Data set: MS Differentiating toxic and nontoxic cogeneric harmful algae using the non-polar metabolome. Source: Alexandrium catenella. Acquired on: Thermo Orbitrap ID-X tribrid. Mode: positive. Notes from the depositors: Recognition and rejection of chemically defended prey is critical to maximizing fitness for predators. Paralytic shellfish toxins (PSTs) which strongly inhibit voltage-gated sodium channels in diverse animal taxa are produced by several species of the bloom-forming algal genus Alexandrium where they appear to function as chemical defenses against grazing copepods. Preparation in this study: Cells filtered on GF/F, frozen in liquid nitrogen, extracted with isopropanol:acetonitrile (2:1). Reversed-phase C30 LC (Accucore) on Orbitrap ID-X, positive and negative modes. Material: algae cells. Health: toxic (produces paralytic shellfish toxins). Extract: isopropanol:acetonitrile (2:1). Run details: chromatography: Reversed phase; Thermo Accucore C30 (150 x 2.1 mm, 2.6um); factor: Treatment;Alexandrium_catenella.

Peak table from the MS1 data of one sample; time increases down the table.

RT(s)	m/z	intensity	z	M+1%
391	603.535	1.2e6	1	31
391	838.677	6.3e5	1	63
391	974.744	5.2e5	-	-
391	693.564	3.8e5	-	-
392	864.692	2.1e6	1	64
392	622.661	1.2e6	1	43
392	636.677	7.9e5	1	60
392	908.755	7.7e5	1	45
392	1264.065	7.2e5	1	82
392	770.578	5.2e5	-	-
392	927.669	4.9e5	-	-
392	816.614	4.9e5	1	70
392	173.448	4.6e5	-	-
392	950.744	4.4e5	1	78
392	955.722	4.0e5	-	-
392	922.771	4.0e5	-	-
392	895.621	2.2e6	1	67
392	934.770	1.9e6	1	71
392	948.786	1.3e6	1	72
392	1304.882	9.2e5	1	54
392	1006.807	9.0e5	1	81
392	936.728	7.7e5	1	73
392	769.574	6.4e5	-	-
392	892.724	5.8e5	1	62
392	736.609	5.7e5	1	50
392	937.246	4.6e5	-	-
392	954.718	4.1e5	-	-
392	869.648	3.8e5	1	45
393	919.701	1.0e6	-	-
393	918.698	9.9e5	-	-
393	1046.838	5.0e5	1	89
393	990.776	4.6e5	1	59
393	1020.823	4.0e5	1	86
393	962.744	8.8e5	1	72
393	1032.822	7.5e5	1	83
393	832.703	5.4e5	-	-
394	742.656	6.1e5	1	45
394	790.656	5.9e5	1	35
394	978.776	5.4e5	1	68
394	908.677	2.7e6	1	71
394	950.723	1.6e6	1	63
394	762.625	1.3e6	1	48
394	768.672	9.7e5	1	57
394	1121.726	5.9e5	1	69
394	1377.042	5.4e5	1	74
395	932.695	3.4e6	1	54
395	885.601	2.3e6	1	79
395	892.645	9.7e5	1	65
395	1096.838	7.4e5	1	91
395	907.657	7.0e5	1	41
395	866.687	6.7e5	1	48
395	840.671	6.5e5	1	79
395	826.713	4.7e5	1	48
395	1000.682	4.6e5	1	69
395	767.580	3.9e5	1	55
396	1090.755	6.6e5	1	69
396	1112.870	6.2e5	1	62
396	1016.740	5.9e5	1	74
396	788.640	5.5e5	1	57
396	868.645	4.1e5	-	-
396	916.723	1.4e6	1	51
396	832.645	1.3e6	1	63
396	874.692	7.3e5	1	75
396	1142.787	5.8e5	1	60
396	921.679	4.4e5	1	54
396	888.708	4.1e5	1	74
396	1004.791	3.9e5	1	73
397	977.684	1.4e6	1	66
397	809.569	1.3e6	1	52
397	986.802	1.2e6	1	62
397	748.567	8.8e5	1	58
397	948.728	7.9e5	-	-
397	814.656	7.9e5	1	35
397	1000.817	6.2e5	1	83
397	1042.807	4.1e5	1	66
397	413.266	1.1e6	-	-
398	886.713	1.2e6	1	62
398	1204.932	5.5e5	1	75
398	1194.785	3.0e6	1	81
398	971.695	2.3e6	1	71
398	807.593	2.2e6	2	108
398	928.760	1.1e6	1	61
398	479.392	8.7e5	1	18
399	997.710	1.9e6	1	71
399	1386.848	5.7e5	1	105
399	822.682	4.4e5	1	48
399	1020.786	2.9e6	1	65
399	1242.860	1.4e6	1	73
399	1019.766	9.2e5	1	68
399	1369.821	8.5e5	1	72
399	750.559	8.1e5	-	-
399	688.609	5.7e5	-	-
399	1048.818	5.4e5	1	82
399	862.656	5.2e5	1	57
399	932.732	4.5e5	-	-
399	878.687	4.4e5	1	55
400	1148.870	2.5e6	1	88
400	798.640	2.4e6	1	66
400	946.713	2.3e6	1	67
400	1099.709	1.3e6	1	69
